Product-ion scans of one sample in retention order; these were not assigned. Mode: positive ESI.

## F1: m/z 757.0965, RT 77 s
644.0092	999
645.0110	178
136.0730	101
140.0659	76
643.9327	32

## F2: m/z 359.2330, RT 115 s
246.1479	999
265.1232	282
283.1313	265
301.1430	265
237.1432	219
249.1557	203
311.1266	201
209.1633	63
202.1062	60
284.1350	50
248.1478	40
247.1093	40
312.1272	37
329.1410	37

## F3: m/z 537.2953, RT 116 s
311.1270	999
329.1372	617
301.1419	185
491.2874	176
283.1311	149
330.1410	129
312.1321	128
265.1207	100
249.1557	84
492.2902	49
313.1324	33

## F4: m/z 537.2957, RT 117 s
311.1286	999
329.1370	591
312.1302	213
301.1455	202
249.1578	188
265.1205	160
491.2962	153
283.1314	121
492.2956	80
330.1395	62
284.1395	41
250.1633	37

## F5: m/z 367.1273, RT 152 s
233.0701	999
277.0956	806
321.1200	759
207.0524	444
189.0417	417
163.0260	359
251.0780	322
145.0146	237
322.1220	160
100.9898	160
181.0379	123
259.0851	123
278.0972	108
252.0819	82
215.0572	78
208.0568	70
190.0507	53

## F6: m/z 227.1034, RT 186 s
145.0160	999
189.0423	768
163.0267	662
207.0531	445
100.9901	436
161.0645	432
139.0505	350
183.0766	227
205.0890	163
227.1041	153
126.0425	144
181.0368	132
119.0008	132
148.0567	99
142.9990	94
174.0719	85
117.0382	68
104.0297	64

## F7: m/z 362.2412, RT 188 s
362.2409	999

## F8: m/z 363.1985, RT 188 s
363.1983	999
362.2410	468
363.2433	83

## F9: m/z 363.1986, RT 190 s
363.1985	999
98.9757	7
188.9185	7

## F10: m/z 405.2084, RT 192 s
405.2086	999
405.1402	14

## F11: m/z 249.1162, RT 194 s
233.0681	999
189.0428	959
145.0165	935
163.0268	787
207.0532	580
161.0634	551
100.9902	440
227.1030	410
205.0900	376
249.1164	369
183.0760	348
139.0514	303
181.0369	186
152.0579	148
174.0714	130
126.0427	124
148.0556	121
119.0005	96

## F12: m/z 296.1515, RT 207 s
145.0163	999
207.0516	590
189.0417	525
234.0719	440
233.0680	277
251.0819	267
100.9919	246
139.0489	241
190.0445	220
120.0432	207
168.8629	199
152.0721	197

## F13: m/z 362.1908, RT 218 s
362.1906	999
359.6830	165
233.0691	129
89.0595	117
133.0850	114
177.1106	85
189.0428	61
207.0532	58
360.1846	55
277.0957	55
251.0788	44
163.0253	37
359.1806	32
337.6694	31
145.0175	29
183.0771	24
234.0731	23
278.0993	23

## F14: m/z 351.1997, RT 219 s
89.0588	999
133.0850	729
177.1111	319
144.0757	103
217.1050	69
287.1464	62
221.1391	49
173.0760	41
261.1283	35
135.1008	34
199.0906	33
303.1390	32
134.0886	32
178.1164	31
87.0441	30
124.0798	30
73.0292	27
347.1628	26

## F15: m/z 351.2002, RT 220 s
89.0588	999
133.0840	750
177.1112	463
221.1386	136
349.1769	129
144.0741	101
166.0887	73
261.1317	71
87.0426	69
90.0620	67
131.0730	64

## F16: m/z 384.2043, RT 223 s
384.2042	999
89.0588	97
133.0859	80
381.6978	73
277.0961	48
233.0690	48
177.1107	34
207.0524	28
321.1197	27
251.0818	24
189.0447	22
381.1970	20
382.1983	18
145.0151	16
199.0933	14
87.0431	13
163.0257	12
218.0963	12

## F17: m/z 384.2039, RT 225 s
384.2042	999
89.0582	146
133.0822	137
381.6962	132
196.0821	88
233.0656	86

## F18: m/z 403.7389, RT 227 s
89.0592	999
133.0844	854
233.0696	537
177.1113	482
189.0435	366
381.1963	330
277.0951	328
251.0791	319
207.0533	289
218.0980	279
321.1193	235
196.0837	212
144.0756	186
240.1118	170
262.1248	168
174.0708	159
163.0263	146
134.0876	127

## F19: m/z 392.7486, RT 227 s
89.0590	999
133.0852	805
177.1116	283
144.0754	159
102.0671	84
90.0623	76
131.0725	56
199.0950	55
73.0256	52
134.0876	46
124.0790	41
303.1365	40

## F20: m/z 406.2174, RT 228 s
406.2165	999
403.7100	83
133.0864	58
89.0590	47
233.0701	45
251.0765	45
177.1120	44
277.0935	37
234.0693	34
207.0556	29
181.0370	27
403.2049	26
221.1391	25
404.2119	20

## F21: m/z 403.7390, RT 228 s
89.0586	999
177.1119	928
133.0847	851
277.1001	553
157.0191	488
381.6901	452

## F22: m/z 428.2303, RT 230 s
428.2298	999
425.2202	66
425.7230	59
133.0856	55
89.0586	36
177.1115	33
233.0685	24
426.2241	17
189.0417	17
144.0752	14
196.0853	13
277.0952	11
251.0803	10
403.2091	10
403.7064	10
240.1109	10
321.1229	10
207.0541	9

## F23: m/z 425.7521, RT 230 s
133.0853	999
89.0586	987
177.1102	661
403.2063	640
233.0701	600
277.0972	434
240.1107	362
189.0425	361
251.0779	315
262.1230	291
144.0760	277
174.0719	243
403.7062	207
221.1390	193
321.1188	186
196.0851	171
161.0656	166
218.0994	162

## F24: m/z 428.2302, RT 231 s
428.2300	999
133.0853	59
89.0588	54
425.7244	50
425.2187	43
233.0738	26
426.2209	21
218.0988	19
189.0450	19
277.0954	16
403.7169	14
240.1061	12
403.2214	11
207.0562	10
177.1122	9
196.0811	9
251.0813	9
365.1429	9

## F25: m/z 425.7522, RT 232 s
89.0587	999
133.0829	696
177.1118	665
277.0934	493
365.1510	443
233.0741	439
218.0965	429
403.2103	375

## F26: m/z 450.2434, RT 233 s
450.2433	999
447.2342	66
89.0589	43
447.7373	43
133.0850	43
177.1115	25
233.0698	15
448.2390	15
277.0939	14
144.0757	13
240.1122	11
218.0971	9
251.0789	9
196.0851	8
321.1243	8
425.2229	8
221.1371	7
189.0403	6

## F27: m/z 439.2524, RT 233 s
133.0851	999
89.0585	822
177.1102	610
144.0755	264
221.1375	130
134.0885	92
102.0673	82
178.1145	80
87.0436	74
199.0938	73
166.0879	67
124.0802	64
391.1913	57
131.0688	56
437.2396	52
435.2223	51
347.1664	47
419.2243	42

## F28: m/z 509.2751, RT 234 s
509.2720	999
133.0833	200
89.0586	98
481.2513	56
458.2217	53
449.2429	52
177.1102	51

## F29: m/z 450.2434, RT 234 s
450.2427	999
447.2372	72
133.0837	45
447.7332	43
177.1109	41
89.0601	29
144.0780	25
448.2344	18
233.0675	13
221.1397	12
207.0518	12
321.1249	10
284.1360	9
240.1086	9
251.0855	8
425.2216	8
303.1069	8
277.0989	8

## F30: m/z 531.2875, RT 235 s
531.2880	999
528.2766	77
528.7822	49
529.2838	24
481.2615	19
89.0598	15
437.2387	15
525.2884	15
133.0846	14
493.2583	11
261.1289	10
506.2650	9
305.1631	8
405.2075	8
393.2095	8
449.2384	8
349.1871	7
177.1129	6

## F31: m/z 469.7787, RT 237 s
133.0844	999
89.0589	987
177.1110	851
144.0759	427
196.0849	229
233.0683	229
447.2376	226
240.1116	224
166.0892	192
218.0983	184
277.0955	183
262.1251	163
221.1347	155
321.1190	150
189.0430	143
447.7400	140
131.0691	130
391.1949	111

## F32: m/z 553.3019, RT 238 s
553.3014	999
550.2942	67
550.7937	45
551.2945	24
133.0842	24
89.0591	18
481.2618	18
437.2381	17
525.2898	12
393.2138	11
449.2352	9
551.7982	9
537.2887	8
305.1602	8
528.2783	8
493.2585	7
349.1846	6
528.7770	5

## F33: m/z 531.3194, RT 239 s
494.2698	999
494.7697	557
89.0587	190
133.0839	187
495.2670	147
145.0875	69
101.0580	59
221.1390	42
146.0876	39
495.7824	32

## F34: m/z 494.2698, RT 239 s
494.2693	999
133.0852	37
491.2624	36
89.0585	34
491.7663	28
177.1112	19
144.0758	11
492.2662	6
469.2514	6
166.0878	5
221.1363	5

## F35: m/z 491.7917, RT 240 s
89.0583	999
133.0842	691
177.1144	365
469.7492	326
265.0802	293
221.1382	285
166.0906	239
262.1228	217
277.0909	191
233.0672	189
196.0852	163
243.1211	159
469.2464	148
409.1792	146
144.0776	145
227.1008	141

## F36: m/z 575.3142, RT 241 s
575.3155	999
572.3044	63
572.8080	29
89.0584	19
481.2599	18
133.0857	16
525.2867	16
537.2930	15
573.3099	13
569.3135	12
177.1099	10
437.2417	10
573.8071	9
393.2116	8
527.2836	7
233.0722	7
570.3240	6
349.1834	5

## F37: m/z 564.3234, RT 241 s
133.0849	999
89.0593	524
525.2844	386
437.2360	346
349.1811	297
481.2635	296
537.2872	290
393.2097	262
449.2348	220
526.2892	209
177.1154	206
261.1383	206
145.0827	160
493.2581	156
144.0777	150
494.2566	134
123.0596	117
405.2116	116

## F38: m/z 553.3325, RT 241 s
516.2828	999
516.7857	666
133.0850	338
517.2846	251
89.0589	165
177.1100	118
87.0429	50
517.7699	48
145.0844	48
516.7114	40

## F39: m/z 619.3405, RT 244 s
619.3411	999
540.0066	132
616.3320	64
477.9900	51
616.8354	43
558.0190	40
393.9712	31
475.9931	25
455.9877	23
617.3347	21
133.0849	18
89.0592	18
413.9776	18
525.2881	17
415.9735	15
481.2611	15
437.2365	13
351.9604	13

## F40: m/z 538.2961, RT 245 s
538.2958	999
535.2888	24
133.0856	19
177.1112	18
89.0580	13
536.2947	10
144.0759	8
535.7924	8
221.1415	6
166.0879	5

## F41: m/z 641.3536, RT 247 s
641.3535	999
638.3428	50
133.0849	37
638.8510	30
89.0590	28
177.1105	23
525.2875	13
481.2597	13
639.3478	11
581.3171	9
349.1834	8
569.3160	8
613.3346	8
614.3488	7
437.2382	7
305.1553	6
101.0572	6
393.2089	5

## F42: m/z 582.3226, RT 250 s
582.3212	999
579.8122	23
133.0882	18
579.3178	17
144.0760	13
177.1106	13
164.9246	13

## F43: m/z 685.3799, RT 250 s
685.3804	999
682.3726	42
682.8730	33
133.0841	24
89.0590	21
683.3737	15
569.3160	14
525.2892	12
177.1107	11
481.2610	10
437.2329	9
657.3673	8
613.3422	7
625.3414	6
683.8718	6
393.2079	5
669.3655	5

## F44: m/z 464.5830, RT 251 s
462.9096	999
277.0949	523
233.0695	378
89.0594	331
251.0791	316
133.0840	228
437.2404	208
405.2097	176
449.2362	140
145.0175	137
438.2327	127
207.0511	120
393.2138	115
361.1797	114
259.0836	112
419.2240	98

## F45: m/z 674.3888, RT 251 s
133.0848	999
89.0586	568
569.3154	468
525.2865	434
349.1840	345
177.1121	342
613.3431	278
657.3676	275
481.2644	245
625.3386	241
393.2089	228
437.2332	215
581.3123	202
449.2342	166
604.3331	166
537.2862	158
87.0447	147
669.3615	143

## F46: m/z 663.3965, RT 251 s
133.0847	999
89.0588	674
177.1110	342
87.0427	110
124.0789	109
175.0947	93
622.0316	92
134.0882	68
101.0589	61
102.0660	54
155.0971	53
221.1358	52
327.2031	47
117.0925	43
219.1225	43
178.1179	43
265.1637	34
547.3223	34

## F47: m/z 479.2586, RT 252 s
479.2574	999
477.2518	249
233.0694	82
89.0587	71
277.0965	55
207.0522	55
437.2373	54
133.0844	53
251.0794	52
405.2094	41
449.2338	37
393.2113	32
177.1092	27
476.3212	26
262.1232	25
375.1948	22

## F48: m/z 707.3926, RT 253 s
707.3923	999
704.3818	41
704.8840	32
133.0846	25
705.3820	18
525.2900	17
89.0585	14
613.3361	12
569.3159	12
144.0752	11
481.2585	10
393.2084	9
657.3652	9
537.2896	8
625.3413	8
177.1118	8
349.1865	7
614.3423	7

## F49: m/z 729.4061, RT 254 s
729.4068	999
726.3984	39
133.0850	29
726.8994	28
727.3997	18
613.3394	17
89.0585	14
657.3660	12
177.1113	12
525.2874	12
569.3154	11
437.2329	10
481.2616	8
581.3174	7
727.9003	7
669.3657	7
701.3912	7
537.2839	6

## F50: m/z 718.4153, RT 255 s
133.0856	999
89.0587	552
177.1113	394
569.3135	326
613.3429	284
525.2910	260
657.3703	244
481.2563	239
437.2339	177
144.0776	159
175.0963	158
305.1605	157
670.3651	102
570.3274	101
614.3426	98
188.1046	95
701.3990	95
393.2059	93

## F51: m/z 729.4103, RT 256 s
729.4053	999
133.0846	401
89.0593	269
177.1110	201
726.3954	71
131.0676	59
145.0847	57
134.0871	56
726.9001	43
221.1376	31
101.0563	27
175.0964	25
613.3387	24
87.0430	22
113.0590	22
117.0893	21
727.3942	19
178.1154	19

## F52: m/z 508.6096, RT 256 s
508.6092	999
506.6023	321
506.9380	187
133.0850	72
177.1123	48
89.0585	45
481.2599	42
493.2589	41
277.1003	37
437.2311	34
233.0701	34
144.0754	27
449.2365	23
393.2041	20
482.2664	20
196.0833	19
207.0536	18
349.1839	18

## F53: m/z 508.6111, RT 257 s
508.6095	999
89.0589	518
133.0853	447
506.6065	268
481.2643	227
177.1114	172
437.2365	167
493.2644	129
449.2328	125
506.9368	124
405.2072	106
87.0447	101
233.0706	96
393.2129	91
102.0683	75
482.2715	71
349.1780	69
463.2484	64

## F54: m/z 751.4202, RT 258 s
751.4172	999
133.0848	603
89.0588	293
177.1113	247
145.0843	120
131.0695	78
102.0661	66
221.1376	65
87.0409	50
215.1246	47
189.1096	45
91.0738	42
155.0997	40
748.4067	39
199.1251	37

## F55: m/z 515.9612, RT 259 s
133.0853	999
89.0588	867
177.1114	339
124.0799	205
73.0276	201
145.0871	201
102.0670	184
87.0429	150
155.1007	113
481.2577	93
101.0582	76
221.1393	70
175.0956	64
146.0919	61
134.0882	59
131.0691	51
125.0592	50
405.2137	49

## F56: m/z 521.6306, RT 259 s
133.0847	999
89.0597	851
177.1122	425
481.2623	290
144.0759	182
145.0850	178
393.2100	155
437.2378	141
102.0652	132
493.2552	130
101.0573	107
146.0913	90
482.2720	88
405.2133	85
166.0887	84
305.1546	80
221.1392	77
331.1638	70

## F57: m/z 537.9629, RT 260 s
537.9606	999
133.0844	416
89.0586	390
535.9567	261
525.2870	204
536.2875	203
177.1111	192
437.2333	150
493.2610	130
144.0756	126
393.2069	113
526.2934	96
449.2372	95
481.2616	92
349.1864	66
482.2704	61
375.1992	58
145.0852	48

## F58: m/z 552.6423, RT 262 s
552.6352	999
133.0848	771
89.0588	481
525.2872	258
550.9582	247
177.1116	207
550.6285	191
437.2317	154
537.2878	135
481.2623	133
144.0749	124
87.0431	111
493.2614	102
102.0684	76
405.2125	68
134.0891	65
131.0692	61
101.0556	57

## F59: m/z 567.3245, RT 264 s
133.0844	999
89.0591	845
525.2863	316
565.3063	313
144.0753	295
124.0785	234
87.0429	200
437.2368	176
565.6340	161
537.2834	149
177.1107	147
481.2624	147
493.2690	129
393.2090	108
101.0567	102
145.0832	102
221.1364	99
251.0826	91

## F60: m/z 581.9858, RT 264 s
581.9850	999
579.9815	153
580.3112	128
89.0588	101
133.0850	87
525.2828	58
569.3134	48
493.2609	36
144.0737	31
375.2088	30
393.2081	29
166.0877	26
526.2920	22
177.1140	19
233.0723	19

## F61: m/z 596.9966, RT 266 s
596.9941	999
133.0845	332
89.0596	324
594.9907	251
595.3246	166
177.1112	136
594.6522	111
87.0429	98
569.3253	79
526.2833	69
102.0674	66
481.2583	63
265.1633	62
483.1215	58
525.2957	56
261.1330	51
553.2961	50

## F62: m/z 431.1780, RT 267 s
431.1776	999
124.9364	161
287.0624	126
185.1135	51
288.0654	15
375.1180	5

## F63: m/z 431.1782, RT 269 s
431.1777	999
124.9366	141
287.0632	137
185.1135	37
288.0643	13
142.9467	7
429.1403	7
108.0334	6

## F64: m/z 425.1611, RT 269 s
425.1627	999
281.0457	189
299.0577	148
343.0831	69
325.0701	59
326.0700	58
224.9878	55

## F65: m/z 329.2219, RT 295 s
105.0326	999
137.1312	251
122.0586	109
258.1848	96
154.1579	91
329.2225	69
95.0843	65
134.0598	52
106.0362	48
81.0717	30
138.1329	20
77.0378	15
207.1869	14
259.1891	13
107.0387	11
109.1007	10

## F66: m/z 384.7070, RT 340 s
149.0220	999
137.1312	218
166.0474	114
148.0388	103
150.0282	91
95.0844	86
121.0285	67
151.0271	55
268.2613	52
138.1358	50

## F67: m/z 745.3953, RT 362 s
745.3957	999

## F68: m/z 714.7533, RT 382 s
714.7546	999
307.2644	191
670.7262	79
671.0596	65
713.0759	57
712.4099	55
357.1456	53

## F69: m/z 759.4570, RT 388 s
759.4584	999
140.0669	94
133.0858	81
307.2622	77
226.9516	57
756.4434	55
756.9485	53

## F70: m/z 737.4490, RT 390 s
737.4482	999
307.2619	102
734.4388	70
734.0959	34
133.0845	31
89.0606	21
734.7635	20
671.4047	18
308.2581	18
735.1044	16
245.2241	14
690.4074	13
309.2719	11
613.3455	11
735.4373	10
175.1003	10

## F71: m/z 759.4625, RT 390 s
759.4601	999
307.2622	97
133.0846	38
308.2657	22
177.1126	14
756.4581	13
693.4144	11
89.0580	10
569.3243	8
757.4581	8
734.7744	8
99.0427	8
226.9490	7
145.0836	7
734.4221	7
693.9123	7
165.1621	7
481.2593	6

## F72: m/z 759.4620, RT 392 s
759.4609	999
307.2622	102
308.2662	30
133.0845	28
756.4500	22
693.4209	20
693.9225	17
177.1115	13
89.0581	12
756.9517	12
694.4232	8
734.7636	6
734.4404	6
581.3082	5
757.4622	5

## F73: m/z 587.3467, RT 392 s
587.3462	999
307.2607	126
308.2636	47
585.6731	37
481.2612	36
133.0845	34
309.2705	31
543.9914	31
585.3334	30
543.3226	30
144.0744	27
89.0586	25
543.6584	25
349.1829	23
437.2340	23
581.3105	22
525.2867	22
584.3510	22

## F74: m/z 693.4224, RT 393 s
693.4194	999
690.4096	281
690.0748	183
690.7449	169
307.2636	134
691.0767	101
133.0847	47
691.4132	42
646.0477	40
675.7333	34
89.0583	33
675.3960	30
646.3871	23
646.7216	19
691.7458	19
245.2245	17
177.1099	16
308.2700	15

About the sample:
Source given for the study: Marine Sediment
Mass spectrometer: impact
Run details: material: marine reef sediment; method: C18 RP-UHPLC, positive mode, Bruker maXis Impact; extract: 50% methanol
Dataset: SEED Sediment Samples Dec 2018
